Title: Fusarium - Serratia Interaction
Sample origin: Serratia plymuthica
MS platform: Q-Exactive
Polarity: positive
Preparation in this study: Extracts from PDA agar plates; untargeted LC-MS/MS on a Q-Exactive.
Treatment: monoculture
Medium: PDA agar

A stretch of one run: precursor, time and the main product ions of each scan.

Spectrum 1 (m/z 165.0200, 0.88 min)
75.9656: 2
112.0469: 3
130.0582: 16
165.0161: 100

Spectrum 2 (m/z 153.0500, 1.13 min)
79.0545: 16
89.0023: 14
107.0861: 16
110.0841: 25
111.0440: 21
111.9685: 27
129.9792: 14
130.0172: 14
135.0806: 21
153.0536: 100

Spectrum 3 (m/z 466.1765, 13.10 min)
83.0494: 7
337.0240: 53
393.0869: 100
449.1487: 21

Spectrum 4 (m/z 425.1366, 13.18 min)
84.1139: 3
90.9769: 23
220.9355: 24
288.9219: 5
425.1356: 100
